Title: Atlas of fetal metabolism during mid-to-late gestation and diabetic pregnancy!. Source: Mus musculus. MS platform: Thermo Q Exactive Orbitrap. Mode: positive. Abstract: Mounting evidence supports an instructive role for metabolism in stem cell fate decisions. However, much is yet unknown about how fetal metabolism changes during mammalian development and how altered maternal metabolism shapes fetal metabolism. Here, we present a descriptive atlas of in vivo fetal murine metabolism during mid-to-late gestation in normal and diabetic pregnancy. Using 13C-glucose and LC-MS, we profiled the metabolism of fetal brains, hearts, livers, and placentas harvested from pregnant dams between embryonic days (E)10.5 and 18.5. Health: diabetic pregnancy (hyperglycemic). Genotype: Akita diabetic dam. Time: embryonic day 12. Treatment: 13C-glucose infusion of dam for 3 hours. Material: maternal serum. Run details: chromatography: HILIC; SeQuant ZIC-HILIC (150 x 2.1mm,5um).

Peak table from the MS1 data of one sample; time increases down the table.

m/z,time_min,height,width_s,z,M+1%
137.0378,4.27,2.7e4,19,-,-
253.1433,4.27,2.3e4,13,-,-
193.1330,4.27,2.2e4,93,-,-
168.0684,4.27,2.2e4,96,-,-
203.0808,4.27,2.1e4,19,-,-
341.0954,4.27,1.9e4,32,-,-
394.1867,4.27,1.7e4,38,-,-
505.2187,4.27,1.6e4,23,-,-
268.1743,4.33,2.3e5,16,-,-
88.0981,4.33,1.5e5,19,-,-
368.2068,4.33,6.0e4,13,-,-
297.1794,4.33,5.1e4,19,-,-
88.0676,4.33,5.1e4,13,-,-
88.0649,4.33,4.9e4,16,-,-
269.0732,4.33,4.7e4,26,-,-
148.0962,4.33,4.7e4,32,-,-
382.1987,4.33,4.2e4,51,-,-
237.1131,4.33,4.1e4,16,-,-
164.0369,4.33,4.0e4,26,-,-
89.0730,4.33,3.7e4,16,-,-
212.0523,4.33,3.5e4,22,-,-
129.1021,4.33,3.0e4,13,-,-
438.1949,4.33,2.9e4,19,-,-
350.1429,4.33,2.6e4,23,-,-
100.1120,4.33,2.5e4,124,-,-
245.1374,4.33,2.5e4,16,-,-
299.1257,4.33,2.3e4,13,-,-
147.0758,4.33,2.0e4,19,-,-
229.0944,4.33,1.6e4,19,-,-
197.1125,4.38,1.4e5,13,-,-
262.1638,4.38,1.4e5,42,-,-
132.0900,4.38,1.0e5,16,-,-
132.0785,4.38,8.3e4,32,-,-
293.1693,4.38,6.9e4,26,-,-
144.1467,4.38,6.6e4,22,-,-
76.0397,4.38,2.9e4,26,-,-
144.1121,4.38,2.8e4,13,-,-
144.0891,4.38,2.3e4,19,-,-
274.1749,4.38,1.8e4,19,-,-
132.0957,4.44,3.0e5,35,-,-
132.0912,4.44,1.0e5,29,-,-
221.0911,4.44,9.8e4,32,-,-
217.0675,4.44,5.3e4,22,-,-
210.0784,4.44,4.4e4,44,-,-
445.1624,4.44,4.3e4,60,-,-
200.1752,4.44,4.1e4,19,-,-
141.1130,4.44,1.8e4,64,-,-
455.1865,4.49,2.1e5,16,1,22
341.1552,4.49,1.7e5,16,-,-
132.1112,4.49,1.2e5,35,-,-
342.3099,4.49,9.4e4,32,-,-
204.1407,4.49,9.4e4,29,-,-
144.1201,4.49,8.2e4,32,-,-
176.0652,4.49,7.4e4,26,-,-
439.1837,4.49,6.8e4,25,-,-
184.0572,4.49,6.1e4,32,-,-
376.2313,4.49,5.9e4,35,-,-
144.0958,4.49,5.8e4,32,-,-
144.0836,4.49,5.5e4,32,-,-
420.1777,4.49,5.1e4,22,-,-
204.1676,4.49,4.2e4,25,-,-
136.0752,4.49,3.7e4,22,-,-
219.0966,4.49,3.1e4,50,-,-
340.2943,4.49,2.3e4,16,-,-
277.0938,4.49,2.1e4,13,-,-
204.1752,4.49,2.0e4,19,-,-
106.0863,4.49,1.9e4,19,-,-
325.1777,4.49,1.5e4,25,-,-
370.2320,4.54,2.4e5,47,1,17
231.0732,4.54,1.9e5,25,-,-
250.0499,4.54,1.9e5,79,-,-
193.0941,4.54,1.7e5,63,-,-
205.1200,4.54,1.7e5,35,-,-
117.1385,4.54,1.3e5,19,-,-
121.0571,4.54,1.2e5,13,-,-
312.1097,4.54,9.3e4,50,1,25
144.0554,4.54,7.5e4,32,-,-
192.0646,4.54,7.4e4,29,-,-
263.1954,4.54,7.3e4,22,-,-
267.1191,4.54,6.8e4,29,-,-
145.0490,4.54,6.4e4,32,-,-
423.1811,4.54,5.8e4,76,-,-
232.1281,4.54,5.2e4,45,-,-
413.3720,4.54,5.1e4,26,-,-
144.1481,4.54,4.9e4,32,-,-
168.0761,4.54,4.4e4,32,-,-
250.0787,4.54,3.9e4,26,-,-
133.0869,4.54,3.5e4,16,-,-
306.1645,4.54,3.5e4,35,-,-
618.3882,4.54,3.3e4,35,-,-
463.1558,4.54,2.6e4,13,-,-
387.1518,4.54,2.4e4,13,-,-
241.0785,4.54,2.3e4,25,-,-
192.1337,4.54,2.2e4,22,-,-
211.1436,4.54,2.1e4,47,-,-
132.0965,4.59,3.7e5,44,-,-
132.0974,4.59,3.2e5,35,-,-
76.0761,4.59,2.6e5,32,-,-
118.0704,4.59,2.5e5,41,-,-
133.0988,4.59,2.0e5,44,-,-
